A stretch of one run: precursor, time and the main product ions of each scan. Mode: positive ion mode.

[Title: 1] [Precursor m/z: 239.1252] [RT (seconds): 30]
| Ion m/z | Rel. Int. |
| ---: | ---: |
| 100.0755 | 75 |
| 105.0312 | 322 |
| 131.0875 | 99 |
| 139.1075 | 89 |
| 163.0741 | 999 |
| 164.0763 | 127 |
| 168.9971 | 86 |
| 172.9903 | 82 |
| 179.0435 | 89 |
| 181.1246 | 89 |
| 183.0481 | 89 |
| 186.0542 | 116 |
| 221.1062 | 86 |
| 237.0740 | 154 |
END

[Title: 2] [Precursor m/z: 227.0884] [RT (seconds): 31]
| Ion m/z | Rel. Int. |
| ---: | ---: |
| 103.0544 | 75 |
| 105.0330 | 118 |
| 134.0387 | 79 |
| 149.0587 | 289 |
| 167.0690 | 999 |
| 168.0739 | 252 |
| 177.0542 | 478 |
| 178.0588 | 95 |
| 186.9555 | 81 |
| 209.0789 | 836 |
| 209.1555 | 112 |
| 210.0835 | 156 |
| 211.0962 | 79 |
| 227.0909 | 698 |
END

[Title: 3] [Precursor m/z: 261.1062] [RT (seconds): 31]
| Ion m/z | Rel. Int. |
| ---: | ---: |
| 95.0468 | 55 |
| 98.9846 | 59 |
| 131.0533 | 83 |
| 167.0678 | 218 |
| 167.1028 | 59 |
| 173.0131 | 94 |
| 180.0762 | 59 |
| 193.0364 | 57 |
| 209.0847 | 83 |
| 227.0891 | 183 |
| 242.1455 | 59 |
| 243.1017 | 57 |
| 259.0907 | 70 |
| 261.1087 | 999 |
END

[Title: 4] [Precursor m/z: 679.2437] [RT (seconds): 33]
| Ion m/z | Rel. Int. |
| ---: | ---: |
| 194.9970 | 46 |
| 277.0307 | 46 |
| 337.1039 | 526 |
| 338.1072 | 98 |
| 339.1077 | 86 |
| 364.1414 | 44 |
| 364.9043 | 46 |
| 365.1354 | 999 |
| 365.1877 | 61 |
| 366.1382 | 147 |
| 371.0828 | 46 |
| 452.0635 | 48 |
| 464.5253 | 54 |
| 466.8034 | 52 |
END

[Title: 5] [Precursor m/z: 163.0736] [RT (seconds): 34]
| Ion m/z | Rel. Int. |
| ---: | ---: |
| 99.0419 | 86 |
| 105.0312 | 355 |
| 106.0389 | 63 |
| 119.0859 | 60 |
| 120.0804 | 201 |
| 125.0469 | 50 |
| 126.0672 | 52 |
| 127.0376 | 47 |
| 129.0310 | 60 |
| 129.0489 | 37 |
| 141.0275 | 63 |
| 142.9630 | 60 |
| 163.0730 | 999 |
END

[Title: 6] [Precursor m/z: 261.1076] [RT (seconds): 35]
| Ion m/z | Rel. Int. |
| ---: | ---: |
| 105.0707 | 57 |
| 119.0837 | 60 |
| 120.0555 | 60 |
| 123.0452 | 68 |
| 129.0468 | 60 |
| 169.0126 | 60 |
| 179.0967 | 62 |
| 207.0547 | 68 |
| 207.1444 | 65 |
| 214.9849 | 62 |
| 227.1666 | 141 |
| 241.9684 | 60 |
| 259.0965 | 70 |
| 261.1070 | 999 |
END

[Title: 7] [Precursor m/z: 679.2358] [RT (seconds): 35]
| Ion m/z | Rel. Int. |
| ---: | ---: |
| 149.0599 | 46 |
| 165.0812 | 42 |
| 167.9803 | 46 |
| 243.1048 | 41 |
| 337.1034 | 358 |
| 338.1054 | 113 |
| 350.9242 | 42 |
| 365.1341 | 999 |
| 366.1374 | 154 |
| 367.1379 | 120 |
| 381.0139 | 51 |
| 438.9460 | 41 |
| 472.9099 | 55 |
| 510.0458 | 41 |
END

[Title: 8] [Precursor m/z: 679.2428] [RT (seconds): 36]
| Ion m/z | Rel. Int. |
| ---: | ---: |
| 163.0741 | 39 |
| 166.9562 | 39 |
| 281.0223 | 41 |
| 301.0197 | 55 |
| 304.0039 | 57 |
| 320.1445 | 39 |
| 337.1028 | 452 |
| 338.1046 | 145 |
| 365.1335 | 999 |
| 366.1356 | 205 |
| 367.1422 | 106 |
| 493.9431 | 43 |
| 545.1537 | 47 |
| 615.5217 | 43 |
END

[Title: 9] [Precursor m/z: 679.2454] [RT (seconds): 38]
| Ion m/z | Rel. Int. |
| ---: | ---: |
| 149.0580 | 55 |
| 163.0751 | 47 |
| 164.0798 | 77 |
| 185.0117 | 51 |
| 265.9850 | 63 |
| 266.0369 | 51 |
| 337.1037 | 471 |
| 338.1051 | 199 |
| 364.2100 | 47 |
| 365.1345 | 999 |
| 366.1366 | 231 |
| 397.2263 | 51 |
| 474.0872 | 55 |
| 508.0862 | 57 |
END

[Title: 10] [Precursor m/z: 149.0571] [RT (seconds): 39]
| Ion m/z | Rel. Int. |
| ---: | ---: |
| 105.0331 | 285 |
| 108.0487 | 53 |
| 122.0571 | 48 |
| 131.0731 | 90 |
| 132.0056 | 65 |
| 134.9420 | 50 |
| 147.0667 | 68 |
| 147.0908 | 50 |
| 147.1101 | 50 |
| 149.0596 | 999 |
END

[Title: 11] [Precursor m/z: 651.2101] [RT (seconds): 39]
| Ion m/z | Rel. Int. |
| ---: | ---: |
| 107.0322 | 42 |
| 150.0594 | 42 |
| 248.9834 | 58 |
| 275.1381 | 48 |
| 308.0738 | 44 |
| 337.1027 | 999 |
| 338.1053 | 161 |
| 339.1082 | 121 |
| 437.0949 | 44 |
| 449.1183 | 50 |
| 453.6887 | 56 |
| 529.7332 | 50 |
| 544.4540 | 44 |
| 564.1642 | 46 |
END

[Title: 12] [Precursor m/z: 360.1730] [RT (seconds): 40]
| Ion m/z | Rel. Int. |
| ---: | ---: |
| 105.0333 | 286 |
| 106.0372 | 44 |
| 129.0537 | 31 |
| 163.0744 | 999 |
| 164.0765 | 155 |
| 343.1491 | 90 |
END

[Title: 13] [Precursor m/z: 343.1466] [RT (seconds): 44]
| Ion m/z | Rel. Int. |
| ---: | ---: |
| 105.0328 | 407 |
| 106.0356 | 69 |
| 143.1081 | 35 |
| 162.9831 | 42 |
| 163.0275 | 36 |
| 163.0735 | 999 |
| 164.0791 | 170 |
| 165.0787 | 35 |
| 169.0850 | 38 |
| 191.1324 | 39 |
| 200.0517 | 36 |
| 211.0937 | 35 |
| 234.1193 | 36 |
| 300.0274 | 38 |
END

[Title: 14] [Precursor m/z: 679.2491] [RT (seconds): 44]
| Ion m/z | Rel. Int. |
| ---: | ---: |
| 164.0763 | 48 |
| 263.0198 | 60 |
| 324.9580 | 50 |
| 336.1522 | 48 |
| 337.1047 | 556 |
| 338.1084 | 138 |
| 346.0513 | 48 |
| 364.8968 | 50 |
| 365.1341 | 999 |
| 366.1391 | 277 |
| 366.1803 | 102 |
| 429.3687 | 52 |
| 455.0020 | 48 |
| 539.1133 | 52 |
END

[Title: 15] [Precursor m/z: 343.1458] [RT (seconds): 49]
| Ion m/z | Rel. Int. |
| ---: | ---: |
| 105.0329 | 458 |
| 106.0337 | 49 |
| 133.0250 | 62 |
| 160.9944 | 49 |
| 163.0745 | 999 |
| 164.0814 | 138 |
| 185.0713 | 51 |
| 210.9899 | 49 |
| 227.9849 | 49 |
| 239.1227 | 51 |
| 249.9915 | 51 |
| 288.1093 | 53 |
| 295.0995 | 49 |
| 315.1031 | 53 |
END

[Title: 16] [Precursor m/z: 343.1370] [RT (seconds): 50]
| Ion m/z | Rel. Int. |
| ---: | ---: |
| 105.0312 | 283 |
| 123.0452 | 34 |
| 128.0618 | 36 |
| 163.0744 | 999 |
| 164.0760 | 119 |
| 171.0477 | 34 |
| 202.1097 | 37 |
| 211.0984 | 39 |
| 215.0171 | 42 |
| 221.0882 | 51 |
| 251.0455 | 43 |
| 254.0628 | 42 |
| 270.0762 | 36 |
| 278.8305 | 37 |
END

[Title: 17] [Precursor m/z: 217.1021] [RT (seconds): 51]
| Ion m/z | Rel. Int. |
| ---: | ---: |
| 125.0602 | 123 |
| 125.0958 | 106 |
| 135.1138 | 89 |
| 137.0198 | 89 |
| 137.0946 | 55 |
| 149.0332 | 102 |
| 165.0914 | 85 |
| 183.1017 | 55 |
| 194.9442 | 85 |
| 197.0791 | 123 |
| 201.1075 | 93 |
| 214.9941 | 80 |
| 215.0170 | 80 |
| 217.1028 | 999 |
END

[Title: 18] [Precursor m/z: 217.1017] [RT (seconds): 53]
| Ion m/z | Rel. Int. |
| ---: | ---: |
| 107.0873 | 108 |
| 111.0806 | 74 |
| 125.0580 | 71 |
| 137.0290 | 65 |
| 139.0395 | 71 |
| 160.9832 | 65 |
| 179.9279 | 65 |
| 180.0266 | 74 |
| 183.0724 | 65 |
| 183.0993 | 65 |
| 185.1171 | 120 |
| 197.0374 | 77 |
| 199.0602 | 77 |
| 217.1041 | 999 |
END

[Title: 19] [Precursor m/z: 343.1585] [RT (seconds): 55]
| Ion m/z | Rel. Int. |
| ---: | ---: |
| 105.0324 | 389 |
| 106.0327 | 63 |
| 141.0582 | 43 |
| 144.9932 | 47 |
| 163.0745 | 999 |
| 164.0773 | 145 |
| 170.0170 | 45 |
| 171.0425 | 53 |
| 183.0966 | 43 |
| 209.0765 | 45 |
| 211.0879 | 43 |
| 273.1069 | 49 |
| 277.1168 | 51 |
| 305.2187 | 45 |
END

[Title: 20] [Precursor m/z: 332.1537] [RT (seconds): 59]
| Ion m/z | Rel. Int. |
| ---: | ---: |
| 105.0342 | 229 |
| 140.9120 | 33 |
| 141.9713 | 45 |
| 149.0593 | 999 |
| 150.0628 | 206 |
| 157.0831 | 35 |
| 160.0850 | 42 |
| 169.0532 | 40 |
| 189.0357 | 43 |
| 210.0207 | 33 |
| 237.1071 | 38 |
| 252.0736 | 35 |
| 296.9946 | 33 |
| 313.2354 | 52 |
END

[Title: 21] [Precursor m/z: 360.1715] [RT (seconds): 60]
| Ion m/z | Rel. Int. |
| ---: | ---: |
| 97.0616 | 33 |
| 104.9791 | 36 |
| 105.0330 | 493 |
| 106.0329 | 48 |
| 107.0425 | 31 |
| 110.9863 | 33 |
| 137.0587 | 37 |
| 157.0839 | 32 |
| 163.0745 | 999 |
| 164.0778 | 156 |
| 165.0754 | 32 |
| 230.1211 | 31 |
| 273.0872 | 33 |
| 328.0692 | 32 |
END

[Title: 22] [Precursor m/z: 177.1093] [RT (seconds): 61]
| Ion m/z | Rel. Int. |
| ---: | ---: |
| 78.9460 | 59 |
| 95.0836 | 61 |
| 97.0629 | 271 |
| 101.0595 | 59 |
| 106.9910 | 59 |
| 117.9340 | 54 |
| 123.0810 | 177 |
| 141.0063 | 54 |
| 141.0527 | 54 |
| 141.0897 | 999 |
| 142.0922 | 85 |
| 150.9691 | 57 |
| 157.0157 | 57 |
| 162.0150 | 57 |
END

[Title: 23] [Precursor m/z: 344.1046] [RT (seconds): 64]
| Ion m/z | Rel. Int. |
| ---: | ---: |
| 105.0321 | 661 |
| 106.0381 | 113 |
| 123.0408 | 66 |
| 140.0447 | 68 |
| 160.9942 | 52 |
| 163.0734 | 999 |
| 164.0781 | 236 |
| 178.9371 | 66 |
| 178.9930 | 52 |
| 209.0830 | 66 |
| 261.0905 | 68 |
| 271.0591 | 66 |
| 301.1441 | 60 |
| 314.9651 | 66 |
END

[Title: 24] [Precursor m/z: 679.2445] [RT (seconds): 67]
| Ion m/z | Rel. Int. |
| ---: | ---: |
| 161.1154 | 65 |
| 178.9985 | 85 |
| 223.0051 | 62 |
| 232.0857 | 65 |
| 299.0191 | 79 |
| 316.9975 | 91 |
| 335.1771 | 60 |
| 337.1043 | 695 |
| 338.1075 | 122 |
| 341.0693 | 62 |
| 365.1352 | 999 |
| 366.1378 | 207 |
| 600.0249 | 68 |
| 650.2000 | 71 |
END

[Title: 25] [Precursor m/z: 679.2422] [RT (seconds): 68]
| Ion m/z | Rel. Int. |
| ---: | ---: |
| 105.0309 | 50 |
| 309.1774 | 56 |
| 337.1030 | 337 |
| 338.1072 | 138 |
| 355.2282 | 50 |
| 365.1357 | 999 |
| 366.1381 | 373 |
| 388.9958 | 50 |
| 398.4477 | 56 |
| 452.0513 | 47 |
| 454.5445 | 47 |
| 528.5486 | 56 |
| 604.5089 | 59 |
| 629.5610 | 66 |
END

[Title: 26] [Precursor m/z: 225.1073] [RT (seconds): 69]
| Ion m/z | Rel. Int. |
| ---: | ---: |
| 95.0430 | 76 |
| 112.1224 | 73 |
| 141.0465 | 76 |
| 141.9550 | 108 |
| 149.0583 | 270 |
| 159.9686 | 85 |
| 160.1151 | 82 |
| 167.1415 | 135 |
| 179.0689 | 88 |
| 186.9522 | 108 |
| 191.1491 | 120 |
| 200.0405 | 76 |
| 216.0651 | 79 |
| 225.1085 | 999 |
END

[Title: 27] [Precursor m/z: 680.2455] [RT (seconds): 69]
| Ion m/z | Rel. Int. |
| ---: | ---: |
| 149.0212 | 75 |
| 181.0150 | 54 |
| 235.0299 | 59 |
| 253.0183 | 59 |
| 255.0653 | 54 |
| 322.8078 | 52 |
| 337.1019 | 498 |
| 338.1030 | 248 |
| 365.1358 | 999 |
| 366.1386 | 410 |
| 367.1331 | 95 |
| 439.5340 | 54 |
| 506.1564 | 54 |
| 611.8436 | 54 |
END

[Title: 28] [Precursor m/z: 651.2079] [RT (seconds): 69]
| Ion m/z | Rel. Int. |
| ---: | ---: |
| 139.0420 | 77 |
| 149.0584 | 108 |
| 181.0498 | 87 |
| 241.1036 | 73 |
| 248.0557 | 84 |
| 337.1028 | 999 |
| 338.1066 | 223 |
| 339.1057 | 122 |
| 365.1332 | 101 |
| 387.8986 | 80 |
| 411.1475 | 77 |
| 434.1983 | 80 |
| 441.2905 | 87 |
| 454.7309 | 84 |
END

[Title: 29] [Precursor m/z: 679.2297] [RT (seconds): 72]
| Ion m/z | Rel. Int. |
| ---: | ---: |
| 164.0764 | 51 |
| 337.1015 | 625 |
| 337.2321 | 58 |
| 338.1053 | 77 |
| 339.1077 | 51 |
| 348.0403 | 58 |
| 365.1343 | 999 |
| 365.2236 | 71 |
| 366.1366 | 179 |
| 367.1430 | 86 |
| 423.0806 | 51 |
| 447.1189 | 49 |
| 502.5931 | 55 |
| 519.2153 | 49 |
END

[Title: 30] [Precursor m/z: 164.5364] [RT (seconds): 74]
| Ion m/z | Rel. Int. |
| ---: | ---: |
| 99.0441 | 403 |
| 102.9682 | 368 |
| 105.0328 | 999 |
| 106.0371 | 912 |
| 116.0187 | 386 |
| 117.0530 | 403 |
| 125.9803 | 333 |
| 130.9657 | 368 |
| 133.0228 | 333 |
| 139.0702 | 333 |
| 152.0312 | 421 |
| 152.0484 | 438 |
| 153.0306 | 421 |
| 155.0713 | 403 |
END

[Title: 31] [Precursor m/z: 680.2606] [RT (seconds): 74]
| Ion m/z | Rel. Int. |
| ---: | ---: |
| 202.0873 | 69 |
| 229.0699 | 75 |
| 268.9896 | 72 |
| 271.0183 | 69 |
| 295.2874 | 69 |
| 318.8978 | 69 |
| 326.9756 | 78 |
| 337.1045 | 801 |
| 338.1049 | 174 |
| 365.1357 | 999 |
| 366.1370 | 332 |
| 367.1337 | 129 |
| 555.1621 | 78 |
| 646.0507 | 72 |
END

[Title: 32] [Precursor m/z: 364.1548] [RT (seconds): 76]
| Ion m/z | Rel. Int. |
| ---: | ---: |
| 105.0356 | 182 |
| 157.0805 | 154 |
| 163.0685 | 175 |
| 167.0689 | 999 |
| 169.0566 | 168 |
| 197.0625 | 147 |
| 205.0827 | 147 |
| 233.0762 | 259 |
| 235.0663 | 154 |
| 242.8260 | 147 |
| 284.0636 | 175 |
| 299.0165 | 147 |
| 303.2871 | 182 |
| 323.0577 | 168 |
END

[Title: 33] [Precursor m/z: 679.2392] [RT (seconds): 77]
| Ion m/z | Rel. Int. |
| ---: | ---: |
| 145.0579 | 54 |
| 256.0060 | 54 |
| 263.0876 | 44 |
| 337.1014 | 331 |
| 338.1047 | 148 |
| 339.1078 | 42 |
| 365.1345 | 999 |
| 366.1360 | 295 |
| 370.1184 | 44 |
| 408.0129 | 42 |
| 424.9885 | 50 |
| 432.0921 | 42 |
| 522.6776 | 42 |
| 592.7757 | 42 |
END

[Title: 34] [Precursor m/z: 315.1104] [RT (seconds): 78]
| Ion m/z | Rel. Int. |
| ---: | ---: |
| 99.0500 | 65 |
| 105.0344 | 188 |
| 106.0340 | 63 |
| 149.0595 | 999 |
| 150.0617 | 134 |
| 157.0825 | 60 |
| 186.0246 | 71 |
| 220.0373 | 65 |
| 235.0909 | 60 |
| 267.0562 | 60 |
| 272.9265 | 68 |
| 289.0482 | 71 |
| 299.1915 | 63 |
| 300.1690 | 77 |
END

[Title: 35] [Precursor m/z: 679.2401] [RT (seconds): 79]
| Ion m/z | Rel. Int. |
| ---: | ---: |
| 149.0627 | 59 |
| 253.0721 | 49 |
| 335.1872 | 49 |
| 337.1037 | 581 |
| 338.1065 | 112 |
| 339.1115 | 61 |
| 365.1355 | 999 |
| 365.2048 | 49 |
| 366.1389 | 293 |
| 367.1448 | 73 |
| 444.0388 | 61 |
| 474.5462 | 56 |
| 533.5885 | 64 |
| 614.2115 | 73 |
END

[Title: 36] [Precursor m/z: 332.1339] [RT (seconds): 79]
| Ion m/z | Rel. Int. |
| ---: | ---: |
| 105.0327 | 387 |
| 106.0393 | 59 |
| 149.0591 | 999 |
| 150.0642 | 142 |
| 151.0400 | 59 |
| 151.1011 | 57 |
| 161.0398 | 52 |
| 177.9521 | 52 |
| 199.1783 | 64 |
| 203.0182 | 47 |
| 220.1051 | 52 |
| 226.0826 | 52 |
| 261.9217 | 52 |
| 314.8737 | 52 |
END

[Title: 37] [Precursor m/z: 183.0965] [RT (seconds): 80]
| Ion m/z | Rel. Int. |
| ---: | ---: |
| 97.0635 | 95 |
| 97.9668 | 236 |
| 105.0667 | 58 |
| 117.9755 | 65 |
| 121.0633 | 148 |
| 125.0603 | 60 |
| 131.0488 | 55 |
| 137.0972 | 69 |
| 141.9587 | 125 |
| 159.9678 | 136 |
| 160.0471 | 62 |
| 161.9112 | 76 |
| 165.0890 | 69 |
| 183.0977 | 999 |
END

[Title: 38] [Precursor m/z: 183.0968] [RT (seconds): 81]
| Ion m/z | Rel. Int. |
| ---: | ---: |
| 95.0836 | 54 |
| 97.9662 | 50 |
| 113.9637 | 154 |
| 121.0684 | 33 |
| 125.0628 | 42 |
| 137.0331 | 33 |
| 141.9550 | 115 |
| 143.9990 | 33 |
| 155.0650 | 32 |
| 159.9690 | 61 |
| 163.0668 | 35 |
| 163.0872 | 36 |
| 172.0502 | 32 |
| 183.0985 | 999 |
END

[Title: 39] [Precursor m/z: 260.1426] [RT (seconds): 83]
| Ion m/z | Rel. Int. |
| ---: | ---: |
| 107.0842 | 99 |
| 109.0386 | 84 |
| 143.1044 | 277 |
| 150.0568 | 82 |
| 156.0406 | 102 |
| 162.0807 | 160 |
| 171.0827 | 256 |
| 180.0894 | 999 |
| 199.0630 | 99 |
| 201.9853 | 128 |
| 217.0754 | 259 |
| 243.0275 | 96 |
| 245.0650 | 186 |
| 250.1138 | 87 |
END

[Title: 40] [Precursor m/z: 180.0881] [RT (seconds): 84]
| Ion m/z | Rel. Int. |
| ---: | ---: |
| 107.0529 | 96 |
| 124.0442 | 109 |
| 124.8338 | 96 |
| 125.0916 | 105 |
| 127.0055 | 100 |
| 135.0437 | 113 |
| 141.9533 | 138 |
| 143.1063 | 999 |
| 144.0600 | 113 |
| 163.0595 | 96 |
| 171.0846 | 564 |
| 172.0870 | 109 |
| 172.1235 | 100 |
| 180.0875 | 510 |
END

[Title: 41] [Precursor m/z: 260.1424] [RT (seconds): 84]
| Ion m/z | Rel. Int. |
| ---: | ---: |
| 112.0277 | 66 |
| 118.0458 | 57 |
| 125.0933 | 79 |
| 143.1057 | 226 |
| 144.0581 | 121 |
| 162.0793 | 97 |
| 171.0852 | 191 |
| 180.0898 | 999 |
| 181.0523 | 114 |
| 199.0632 | 138 |
| 217.0728 | 130 |
| 243.0309 | 79 |
| 245.0709 | 92 |
| 258.2522 | 72 |
END

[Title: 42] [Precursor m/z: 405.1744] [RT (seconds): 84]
| Ion m/z | Rel. Int. |
| ---: | ---: |
| 127.0055 | 120 |
| 129.0211 | 198 |
| 155.0371 | 109 |
| 163.0739 | 369 |
| 164.0766 | 105 |
| 181.0504 | 225 |
| 199.0630 | 222 |
| 210.2168 | 113 |
| 217.0760 | 237 |
| 245.0686 | 999 |
| 246.0701 | 183 |
| 263.0802 | 241 |
| 265.0829 | 136 |
| 359.1749 | 358 |
END

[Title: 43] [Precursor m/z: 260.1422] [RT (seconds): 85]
| Ion m/z | Rel. Int. |
| ---: | ---: |
| 107.0864 | 144 |
| 125.0941 | 135 |
| 143.1071 | 147 |
| 171.0860 | 116 |
| 180.0902 | 999 |
| 181.0915 | 92 |
| 199.0620 | 116 |
| 201.0262 | 132 |
| 217.0716 | 104 |
| 242.0169 | 89 |
| 243.0297 | 129 |
| 243.1186 | 92 |
| 243.1580 | 120 |
| 258.2471 | 141 |
END

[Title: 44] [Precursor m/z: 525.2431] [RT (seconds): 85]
| Ion m/z | Rel. Int. |
| ---: | ---: |
| 149.0602 | 46 |
| 150.9546 | 48 |
| 169.0155 | 51 |
| 183.0942 | 55 |
| 187.0294 | 51 |
| 289.0687 | 48 |
| 337.1037 | 136 |
| 351.0330 | 58 |
| 363.0351 | 51 |
| 365.1364 | 999 |
| 366.1360 | 207 |
| 397.0801 | 48 |
| 450.5270 | 62 |
| 516.2440 | 51 |
END

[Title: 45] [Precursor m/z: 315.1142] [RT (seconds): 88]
| Ion m/z | Rel. Int. |
| ---: | ---: |
| 105.0328 | 276 |
| 149.0587 | 999 |
| 150.0612 | 124 |
| 157.0805 | 160 |
| 179.0090 | 62 |
| 203.0888 | 70 |
| 217.0714 | 59 |
| 217.9481 | 68 |
| 229.0425 | 68 |
| 235.0937 | 68 |
| 237.1497 | 65 |
| 297.2307 | 62 |
| 299.2977 | 62 |
| 305.1978 | 68 |
END

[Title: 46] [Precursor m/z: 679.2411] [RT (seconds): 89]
| Ion m/z | Rel. Int. |
| ---: | ---: |
| 105.0320 | 47 |
| 163.0770 | 49 |
| 207.0004 | 63 |
| 225.1178 | 58 |
| 296.9292 | 49 |
| 336.9984 | 54 |
| 337.1031 | 446 |
| 338.1057 | 212 |
| 365.1343 | 999 |
| 366.0484 | 49 |
| 366.1369 | 257 |
| 367.1389 | 117 |
| 384.8033 | 49 |
| 478.0950 | 51 |
END

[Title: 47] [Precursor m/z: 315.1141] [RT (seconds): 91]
| Ion m/z | Rel. Int. |
| ---: | ---: |
| 105.0326 | 329 |
| 149.0584 | 999 |
| 150.0603 | 150 |
| 151.0620 | 43 |
| 155.0688 | 56 |
| 165.1223 | 43 |
| 171.0635 | 47 |
| 175.0309 | 67 |
| 183.0995 | 58 |
| 214.9969 | 47 |
| 247.8836 | 43 |
| 252.0926 | 58 |
| 257.0697 | 49 |
| 268.1067 | 45 |
END

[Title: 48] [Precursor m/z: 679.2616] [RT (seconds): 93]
| Ion m/z | Rel. Int. |
| ---: | ---: |
| 105.0341 | 53 |
| 141.0866 | 64 |
| 164.9153 | 53 |
| 181.0043 | 57 |
| 217.0423 | 55 |
| 223.0853 | 55 |
| 233.0802 | 55 |
| 241.8295 | 60 |
| 337.1031 | 600 |
| 338.1071 | 73 |
| 365.1344 | 999 |
| 366.1382 | 286 |
| 420.0478 | 53 |
| 537.0613 | 60 |
END

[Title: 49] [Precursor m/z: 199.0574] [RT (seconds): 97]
| Ion m/z | Rel. Int. |
| ---: | ---: |
| 97.0275 | 87 |
| 109.0988 | 95 |
| 111.0407 | 95 |
| 123.0425 | 258 |
| 125.0207 | 171 |
| 140.0459 | 999 |
| 141.0475 | 141 |
| 155.0166 | 119 |
| 155.0691 | 529 |
| 159.9699 | 128 |
| 167.0325 | 92 |
| 179.0331 | 111 |
| 181.0493 | 95 |
| 199.0580 | 122 |
END

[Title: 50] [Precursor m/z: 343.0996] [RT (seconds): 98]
| Ion m/z | Rel. Int. |
| ---: | ---: |
| 105.0330 | 568 |
| 106.0370 | 85 |
| 108.0196 | 57 |
| 150.0252 | 82 |
| 155.1058 | 67 |
| 161.9973 | 77 |
| 163.0746 | 999 |
| 164.0791 | 135 |
| 183.0951 | 92 |
| 199.0631 | 77 |
| 209.0794 | 60 |
| 225.1865 | 65 |
| 276.0422 | 60 |
| 293.1387 | 60 |
END

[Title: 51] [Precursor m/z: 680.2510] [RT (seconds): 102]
| Ion m/z | Rel. Int. |
| ---: | ---: |
| 217.0249 | 53 |
| 229.8892 | 53 |
| 243.0959 | 49 |
| 250.1362 | 53 |
| 317.9612 | 65 |
| 333.0324 | 51 |
| 337.1041 | 650 |
| 338.1063 | 120 |
| 365.1339 | 999 |
| 366.1365 | 187 |
| 367.1392 | 120 |
| 455.3123 | 56 |
| 512.5508 | 53 |
| 637.3373 | 60 |
END

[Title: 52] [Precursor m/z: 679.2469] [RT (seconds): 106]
| Ion m/z | Rel. Int. |
| ---: | ---: |
| 117.0724 | 59 |
| 163.0694 | 62 |
| 167.0257 | 70 |
| 207.0519 | 67 |
| 317.2026 | 62 |
| 335.2233 | 62 |
| 337.1028 | 601 |
| 338.1011 | 183 |
| 365.1344 | 999 |
| 366.1380 | 212 |
| 367.1383 | 116 |
| 617.1363 | 62 |
| 637.1959 | 62 |
| 676.2028 | 62 |
END

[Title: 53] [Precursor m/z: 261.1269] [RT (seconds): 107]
| Ion m/z | Rel. Int. |
| ---: | ---: |
| 109.0625 | 52 |
| 147.1163 | 50 |
| 162.0630 | 54 |
| 181.0871 | 63 |
| 181.1219 | 74 |
| 185.0765 | 56 |
| 189.1287 | 61 |
| 190.0567 | 54 |
| 192.9950 | 56 |
| 207.1388 | 77 |
| 219.9250 | 61 |
| 230.0486 | 61 |
| 230.0697 | 59 |
| 261.1276 | 999 |
END

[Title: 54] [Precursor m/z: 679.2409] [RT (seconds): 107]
| Ion m/z | Rel. Int. |
| ---: | ---: |
| 106.0376 | 54 |
| 149.0643 | 52 |
| 163.0795 | 56 |
| 240.0087 | 50 |
| 337.1010 | 590 |
| 338.1020 | 92 |
| 346.9210 | 61 |
| 365.0411 | 63 |
| 365.1332 | 999 |
| 366.1370 | 259 |
| 367.1331 | 70 |
| 368.0367 | 54 |
| 369.0240 | 54 |
| 436.0891 | 56 |
END

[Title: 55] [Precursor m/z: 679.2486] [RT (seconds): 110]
| Ion m/z | Rel. Int. |
| ---: | ---: |
| 129.0943 | 43 |
| 243.0913 | 41 |
| 261.0437 | 39 |
| 335.0450 | 45 |
| 337.1018 | 635 |
| 338.1058 | 88 |
| 363.0155 | 41 |
| 365.1338 | 999 |
| 366.1386 | 224 |
| 367.1403 | 68 |
| 395.2393 | 43 |
| 515.0737 | 41 |
| 517.0383 | 47 |
| 550.6782 | 41 |
END

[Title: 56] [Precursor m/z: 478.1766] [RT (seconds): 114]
| Ion m/z | Rel. Int. |
| ---: | ---: |
| 113.0712 | 122 |
| 114.0505 | 148 |
| 136.0644 | 90 |
| 139.0373 | 77 |
| 159.0760 | 297 |
| 176.1011 | 999 |
| 221.0824 | 97 |
| 240.0428 | 71 |
| 260.9283 | 87 |
| 279.0399 | 77 |
| 279.0885 | 84 |
| 303.0806 | 174 |
| 387.9730 | 74 |
| 453.2060 | 74 |
END

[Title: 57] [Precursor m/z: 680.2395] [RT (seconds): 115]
| Ion m/z | Rel. Int. |
| ---: | ---: |
| 276.1021 | 42 |
| 290.0600 | 44 |
| 337.1049 | 510 |
| 337.2290 | 44 |
| 338.1078 | 123 |
| 339.1160 | 53 |
| 365.1349 | 999 |
| 366.1361 | 223 |
| 367.1331 | 60 |
| 480.1109 | 47 |
| 483.1083 | 49 |
| 530.5851 | 47 |
| 549.0429 | 40 |
| 650.9868 | 40 |
END

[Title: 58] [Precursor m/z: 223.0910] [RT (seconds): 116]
| Ion m/z | Rel. Int. |
| ---: | ---: |
| 97.9668 | 67 |
| 105.0342 | 49 |
| 106.0350 | 39 |
| 108.9869 | 41 |
| 163.0732 | 57 |
| 164.0257 | 43 |
| 165.0534 | 43 |
| 170.0769 | 46 |
| 182.0787 | 49 |
| 205.0825 | 64 |
| 207.0967 | 133 |
| 207.1367 | 44 |
| 214.0652 | 44 |
| 223.0931 | 999 |
END

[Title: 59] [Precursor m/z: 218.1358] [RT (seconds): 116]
| Ion m/z | Rel. Int. |
| ---: | ---: |
| 99.0452 | 224 |
| 119.0839 | 98 |
| 123.0778 | 159 |
| 125.0605 | 188 |
| 128.1160 | 83 |
| 137.0948 | 192 |
| 138.0616 | 105 |
| 155.0169 | 87 |
| 155.1082 | 134 |
| 165.0931 | 315 |
| 183.0646 | 156 |
| 183.1003 | 999 |
| 184.1038 | 206 |
| 207.9859 | 94 |
END

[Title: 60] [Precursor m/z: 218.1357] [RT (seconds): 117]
| Ion m/z | Rel. Int. |
| ---: | ---: |
| 99.0449 | 124 |
| 109.0638 | 56 |
| 123.0806 | 87 |
| 141.0853 | 47 |
| 142.0615 | 38 |
| 151.0536 | 42 |
| 153.0898 | 57 |
| 155.1032 | 167 |
| 165.0896 | 126 |
| 167.1041 | 81 |
| 183.1011 | 999 |
| 184.1051 | 197 |
| 185.1094 | 64 |
| 201.1088 | 78 |
END

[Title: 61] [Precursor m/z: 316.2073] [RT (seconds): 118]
| Ion m/z | Rel. Int. |
| ---: | ---: |
| 96.9697 | 93 |
| 105.0320 | 433 |
| 106.0371 | 79 |
| 137.0613 | 146 |
| 149.0584 | 999 |
| 150.0625 | 367 |
| 163.0773 | 79 |
| 178.0583 | 86 |
| 216.1214 | 116 |
| 217.0880 | 99 |
| 217.1255 | 122 |
| 227.0764 | 86 |
| 241.1100 | 79 |
| 316.2108 | 387 |
END

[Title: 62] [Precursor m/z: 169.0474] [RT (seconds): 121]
| Ion m/z | Rel. Int. |
| ---: | ---: |
| 97.0264 | 48 |
| 109.0272 | 242 |
| 109.0626 | 120 |
| 109.0782 | 49 |
| 111.0083 | 199 |
| 125.9893 | 59 |
| 126.0306 | 214 |
| 127.0325 | 76 |
| 135.0806 | 46 |
| 141.0541 | 999 |
| 142.0578 | 99 |
| 151.0732 | 54 |
| 154.0258 | 46 |
| 169.0479 | 734 |
END

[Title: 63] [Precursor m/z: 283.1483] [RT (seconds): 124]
| Ion m/z | Rel. Int. |
| ---: | ---: |
| 97.0694 | 58 |
| 132.0545 | 55 |
| 137.0611 | 55 |
| 168.0784 | 55 |
| 196.0480 | 69 |
| 209.9861 | 62 |
| 219.1092 | 65 |
| 237.0642 | 55 |
| 249.1514 | 99 |
| 251.0803 | 65 |
| 262.0278 | 55 |
| 265.1376 | 169 |
| 281.1367 | 113 |
| 283.1504 | 999 |
END

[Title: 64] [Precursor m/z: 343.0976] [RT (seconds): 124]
| Ion m/z | Rel. Int. |
| ---: | ---: |
| 105.0325 | 320 |
| 106.0372 | 53 |
| 119.0448 | 49 |
| 123.0418 | 96 |
| 138.0307 | 55 |
| 163.0397 | 49 |
| 163.0747 | 999 |
| 164.0781 | 120 |
| 165.0507 | 51 |
| 181.0480 | 118 |
| 193.0511 | 86 |
| 195.0666 | 49 |
| 222.0650 | 59 |
| 325.0984 | 84 |
END

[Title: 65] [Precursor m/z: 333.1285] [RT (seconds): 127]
| Ion m/z | Rel. Int. |
| ---: | ---: |
| 105.0326 | 102 |
| 122.0337 | 296 |
| 123.0439 | 175 |
| 137.0595 | 785 |
| 149.0588 | 999 |
| 150.0639 | 196 |
| 151.0399 | 137 |
| 152.0621 | 107 |
| 167.0694 | 922 |
| 197.0568 | 93 |
| 255.0973 | 93 |
| 271.0964 | 95 |
| 303.1207 | 168 |
| 315.1231 | 114 |
END

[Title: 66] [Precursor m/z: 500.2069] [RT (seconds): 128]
| Ion m/z | Rel. Int. |
| ---: | ---: |
| 111.0430 | 51 |
| 121.0642 | 57 |
| 137.0263 | 51 |
| 137.0587 | 999 |
| 138.0618 | 149 |
| 144.9886 | 55 |
| 210.0678 | 51 |
| 244.0889 | 55 |
| 261.1060 | 51 |
| 292.0848 | 55 |
| 303.1213 | 151 |
| 310.1032 | 90 |
| 337.1104 | 55 |
| 343.1147 | 73 |
END

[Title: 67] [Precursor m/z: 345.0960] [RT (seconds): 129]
| Ion m/z | Rel. Int. |
| ---: | ---: |
| 105.0324 | 394 |
| 110.0303 | 59 |
| 123.0426 | 104 |
| 125.0595 | 79 |
| 139.0384 | 100 |
| 153.0559 | 91 |
| 154.0609 | 77 |
| 163.0739 | 999 |
| 164.0766 | 165 |
| 185.0809 | 322 |
| 256.1080 | 63 |
| 327.0792 | 106 |
| 343.1147 | 70 |
| 345.0938 | 79 |
END

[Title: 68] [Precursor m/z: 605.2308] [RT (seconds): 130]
| Ion m/z | Rel. Int. |
| ---: | ---: |
| 125.0590 | 97 |
| 137.0588 | 999 |
| 137.8935 | 100 |
| 163.0746 | 100 |
| 181.0546 | 111 |
| 185.0787 | 204 |
| 225.1473 | 104 |
| 231.0242 | 124 |
| 261.1092 | 204 |
| 263.0897 | 111 |
| 365.1323 | 543 |
| 366.1042 | 128 |
| 366.1350 | 187 |
| 519.4973 | 114 |
END

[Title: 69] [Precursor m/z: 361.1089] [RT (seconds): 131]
| Ion m/z | Rel. Int. |
| ---: | ---: |
| 105.0325 | 420 |
| 125.0581 | 69 |
| 153.0527 | 74 |
| 154.0624 | 57 |
| 155.0663 | 101 |
| 162.8868 | 53 |
| 163.0749 | 999 |
| 164.0786 | 198 |
| 181.0484 | 244 |
| 185.0805 | 124 |
| 197.0515 | 57 |
| 268.0707 | 61 |
| 278.0743 | 55 |
| 343.0957 | 57 |
END

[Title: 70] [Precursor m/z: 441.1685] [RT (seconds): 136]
| Ion m/z | Rel. Int. |
| ---: | ---: |
| 94.0436 | 63 |
| 163.0543 | 61 |
| 167.0696 | 59 |
| 170.1572 | 54 |
| 199.0576 | 52 |
| 213.0133 | 56 |
| 237.1059 | 56 |
| 241.0666 | 63 |
| 268.0805 | 70 |
| 286.0779 | 99 |
| 292.9892 | 59 |
| 405.1989 | 63 |
| 439.0465 | 54 |
| 441.1702 | 999 |
END

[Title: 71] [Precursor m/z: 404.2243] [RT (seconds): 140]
| Ion m/z | Rel. Int. |
| ---: | ---: |
| 105.0327 | 253 |
| 123.1150 | 536 |
| 147.1156 | 136 |
| 163.0730 | 327 |
| 167.0696 | 136 |
| 177.0500 | 158 |
| 189.1235 | 147 |
| 207.0943 | 136 |
| 207.1357 | 999 |
| 208.1392 | 242 |
| 225.1490 | 334 |
| 227.0583 | 129 |
| 291.0799 | 114 |
| 358.1171 | 121 |
END

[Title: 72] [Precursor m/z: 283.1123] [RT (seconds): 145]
| Ion m/z | Rel. Int. |
| ---: | ---: |
| 109.0650 | 101 |
| 121.1020 | 109 |
| 125.0983 | 105 |
| 183.1076 | 105 |
| 193.0506 | 194 |
| 207.1380 | 171 |
| 209.1124 | 163 |
| 249.1509 | 109 |
| 265.1408 | 373 |
| 267.1258 | 140 |
| 268.0840 | 101 |
| 281.1041 | 155 |
| 281.1325 | 587 |
| 283.1157 | 999 |
END

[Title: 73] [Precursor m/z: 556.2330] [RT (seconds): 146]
| Ion m/z | Rel. Int. |
| ---: | ---: |
| 149.0585 | 104 |
| 167.0676 | 65 |
| 181.0836 | 70 |
| 195.0705 | 65 |
| 215.1349 | 81 |
| 283.1541 | 65 |
| 284.0903 | 63 |
| 286.0751 | 68 |
| 301.1039 | 68 |
| 329.1307 | 88 |
| 347.1470 | 999 |
| 348.1507 | 68 |
| 349.1476 | 68 |
| 365.1362 | 118 |
END

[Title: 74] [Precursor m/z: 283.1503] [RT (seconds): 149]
| Ion m/z | Rel. Int. |
| ---: | ---: |
| 99.0797 | 53 |
| 161.0575 | 53 |
| 163.1117 | 53 |
| 166.9745 | 57 |
| 201.1388 | 57 |
| 227.0755 | 70 |
| 242.0856 | 123 |
| 249.1216 | 96 |
| 251.0861 | 153 |
| 251.1213 | 79 |
| 260.0901 | 61 |
| 265.1395 | 254 |
| 281.1356 | 758 |
| 283.1496 | 999 |
END

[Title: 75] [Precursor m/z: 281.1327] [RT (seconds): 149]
| Ion m/z | Rel. Int. |
| ---: | ---: |
| 109.0636 | 41 |
| 149.0218 | 67 |
| 151.1133 | 60 |
| 163.0756 | 62 |
| 170.1182 | 40 |
| 183.1018 | 50 |
| 193.0902 | 54 |
| 244.1601 | 50 |
| 247.1365 | 76 |
| 265.1413 | 169 |
| 266.1451 | 66 |
| 279.0859 | 60 |
| 279.1183 | 170 |
| 281.1348 | 999 |
END

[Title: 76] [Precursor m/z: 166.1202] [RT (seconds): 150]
| Ion m/z | Rel. Int. |
| ---: | ---: |
| 97.0283 | 74 |
| 104.0604 | 62 |
| 107.0478 | 84 |
| 109.0514 | 112 |
| 110.9738 | 65 |
| 120.0796 | 133 |
| 123.0630 | 74 |
| 123.1159 | 74 |
| 131.0330 | 93 |
| 143.0297 | 65 |
| 147.0391 | 74 |
| 149.0940 | 65 |
| 164.1060 | 84 |
| 166.1213 | 999 |
END

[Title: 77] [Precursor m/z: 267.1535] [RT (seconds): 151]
| Ion m/z | Rel. Int. |
| ---: | ---: |
| 98.9769 | 94 |
| 115.0507 | 78 |
| 117.0361 | 81 |
| 120.0884 | 74 |
| 127.0784 | 78 |
| 141.0892 | 78 |
| 149.9742 | 81 |
| 203.0466 | 78 |
| 249.1492 | 81 |
| 249.1813 | 84 |
| 251.1292 | 97 |
| 265.1042 | 94 |
| 265.1375 | 123 |
| 267.1552 | 999 |
END

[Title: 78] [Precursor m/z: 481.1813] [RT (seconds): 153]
| Ion m/z | Rel. Int. |
| ---: | ---: |
| 122.0341 | 91 |
| 137.0586 | 999 |
| 138.0622 | 101 |
| 211.0746 | 64 |
| 225.0911 | 64 |
| 271.0914 | 95 |
| 281.1353 | 76 |
| 283.1512 | 79 |
| 285.1123 | 215 |
| 297.1116 | 194 |
| 315.1216 | 692 |
| 316.1239 | 155 |
| 451.1749 | 83 |
| 463.1735 | 63 |
END

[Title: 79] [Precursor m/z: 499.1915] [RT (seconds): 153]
| Ion m/z | Rel. Int. |
| ---: | ---: |
| 137.0588 | 520 |
| 138.0625 | 101 |
| 180.0534 | 104 |
| 182.0725 | 99 |
| 183.0816 | 94 |
| 221.0555 | 79 |
| 241.0789 | 113 |
| 261.1063 | 81 |
| 271.0954 | 999 |
| 272.0996 | 286 |
| 273.1095 | 89 |
| 285.1093 | 143 |
| 297.1159 | 96 |
| 315.1269 | 96 |
END

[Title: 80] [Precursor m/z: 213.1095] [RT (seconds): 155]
| Ion m/z | Rel. Int. |
| ---: | ---: |
| 105.0335 | 190 |
| 107.0480 | 197 |
| 115.0535 | 143 |
| 119.0817 | 129 |
| 135.0773 | 139 |
| 149.0578 | 224 |
| 163.0750 | 496 |
| 167.0700 | 999 |
| 175.0986 | 143 |
| 195.1013 | 615 |
| 196.1037 | 136 |
| 211.0970 | 143 |
| 211.1435 | 150 |
| 213.1099 | 235 |
END

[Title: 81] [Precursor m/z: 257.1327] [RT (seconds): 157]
| Ion m/z | Rel. Int. |
| ---: | ---: |
| 111.0792 | 153 |
| 115.0591 | 50 |
| 149.1279 | 50 |
| 163.0749 | 148 |
| 177.1268 | 76 |
| 202.0475 | 52 |
| 205.1214 | 76 |
| 221.1550 | 69 |
| 222.1033 | 52 |
| 223.0895 | 70 |
| 239.1644 | 76 |
| 246.0992 | 57 |
| 255.1191 | 76 |
| 257.1344 | 999 |
END

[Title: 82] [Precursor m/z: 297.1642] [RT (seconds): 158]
| Ion m/z | Rel. Int. |
| ---: | ---: |
| 165.0831 | 81 |
| 177.0963 | 84 |
| 211.0774 | 111 |
| 224.1137 | 79 |
| 237.0872 | 95 |
| 239.0917 | 71 |
| 241.0910 | 103 |
| 253.0900 | 98 |
| 257.2466 | 111 |
| 263.1262 | 100 |
| 275.2506 | 187 |
| 295.1148 | 87 |
| 295.1487 | 125 |
| 297.1652 | 999 |
END

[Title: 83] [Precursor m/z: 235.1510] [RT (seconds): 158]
| Ion m/z | Rel. Int. |
| ---: | ---: |
| 77.0566 | 85 |
| 97.0984 | 205 |
| 107.0826 | 232 |
| 125.0951 | 999 |
| 126.0976 | 143 |
| 143.1071 | 266 |
| 148.9895 | 102 |
| 197.0513 | 99 |
| 214.0852 | 106 |
| 217.1425 | 709 |
| 218.1429 | 228 |
| 219.1018 | 147 |
| 233.0706 | 201 |
| 233.1164 | 92 |
END

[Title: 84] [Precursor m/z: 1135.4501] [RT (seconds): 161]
| Ion m/z | Rel. Int. |
| ---: | ---: |
| 159.0794 | 104 |
| 181.0444 | 226 |
| 211.0707 | 93 |
| 219.1010 | 311 |
| 249.1114 | 999 |
| 250.1185 | 100 |
| 259.0913 | 93 |
| 267.1215 | 401 |
| 268.1234 | 97 |
| 343.0992 | 172 |
| 391.1712 | 125 |
| 584.2102 | 104 |
| 591.1860 | 104 |
| 605.2181 | 136 |
END

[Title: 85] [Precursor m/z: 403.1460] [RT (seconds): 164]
| Ion m/z | Rel. Int. |
| ---: | ---: |
| 113.0697 | 999 |
| 153.0520 | 120 |
| 163.0758 | 181 |
| 164.0773 | 85 |
| 191.0672 | 157 |
| 219.0952 | 144 |
| 221.0791 | 87 |
| 233.0825 | 135 |
| 251.0917 | 77 |
| 309.1075 | 74 |
| 337.1055 | 122 |
| 357.1235 | 83 |
| 365.1373 | 120 |
| 369.1337 | 94 |
END

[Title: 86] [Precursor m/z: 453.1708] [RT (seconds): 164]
| Ion m/z | Rel. Int. |
| ---: | ---: |
| 133.0640 | 145 |
| 147.0459 | 165 |
| 153.0564 | 201 |
| 155.0698 | 375 |
| 181.0479 | 999 |
| 182.0533 | 185 |
| 199.0568 | 210 |
| 209.0806 | 346 |
| 227.0910 | 798 |
| 228.0894 | 121 |
| 258.1194 | 121 |
| 265.1511 | 129 |
| 267.1545 | 141 |
| 343.0996 | 121 |
END

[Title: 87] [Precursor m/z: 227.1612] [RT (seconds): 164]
| Ion m/z | Rel. Int. |
| ---: | ---: |
| 119.0478 | 100 |
| 121.0280 | 102 |
| 123.0785 | 115 |
| 147.0419 | 207 |
| 149.0221 | 97 |
| 175.0376 | 762 |
| 176.0430 | 130 |
| 191.1420 | 86 |
| 192.0399 | 186 |
| 193.0441 | 115 |
| 207.0647 | 999 |
| 207.1366 | 112 |
| 208.0669 | 396 |
| 209.1523 | 144 |
END

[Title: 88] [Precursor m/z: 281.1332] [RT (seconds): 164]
| Ion m/z | Rel. Int. |
| ---: | ---: |
| 119.0132 | 67 |
| 143.0416 | 67 |
| 151.0725 | 75 |
| 159.1172 | 148 |
| 160.0447 | 78 |
| 165.0887 | 313 |
| 167.1158 | 70 |
| 195.0515 | 67 |
| 205.1967 | 67 |
| 223.0912 | 67 |
| 245.1104 | 72 |
| 246.1212 | 81 |
| 279.1215 | 104 |
| 281.1336 | 999 |
END

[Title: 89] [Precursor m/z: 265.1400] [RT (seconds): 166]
| Ion m/z | Rel. Int. |
| ---: | ---: |
| 129.0707 | 98 |
| 143.0820 | 77 |
| 147.0793 | 88 |
| 158.0776 | 85 |
| 159.0797 | 77 |
| 159.1136 | 90 |
| 187.0698 | 85 |
| 193.0836 | 374 |
| 207.0672 | 88 |
| 229.1200 | 113 |
| 247.1315 | 100 |
| 249.1130 | 94 |
| 263.1237 | 77 |
| 265.1406 | 999 |
END

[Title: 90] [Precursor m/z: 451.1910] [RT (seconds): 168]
| Ion m/z | Rel. Int. |
| ---: | ---: |
| 125.0559 | 111 |
| 151.0384 | 999 |
| 169.0543 | 188 |
| 181.0445 | 86 |
| 221.0825 | 92 |
| 231.0655 | 200 |
| 233.0712 | 92 |
| 243.1206 | 92 |
| 253.0731 | 98 |
| 295.0804 | 111 |
| 313.0868 | 120 |
| 347.1491 | 92 |
| 387.1199 | 92 |
| 435.1062 | 86 |
END

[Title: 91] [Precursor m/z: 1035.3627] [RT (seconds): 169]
| Ion m/z | Rel. Int. |
| ---: | ---: |
| 132.0911 | 54 |
| 181.0501 | 194 |
| 187.0754 | 62 |
| 199.0616 | 96 |
| 233.1120 | 71 |
| 249.1110 | 999 |
| 250.1137 | 221 |
| 267.1235 | 608 |
| 268.1231 | 154 |
| 343.0987 | 150 |
| 360.1050 | 56 |
| 421.1838 | 92 |
| 550.6275 | 108 |
| 609.2059 | 67 |
END

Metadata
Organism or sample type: Homo sapiens
Mass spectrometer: maXis
Material: skin swab
Data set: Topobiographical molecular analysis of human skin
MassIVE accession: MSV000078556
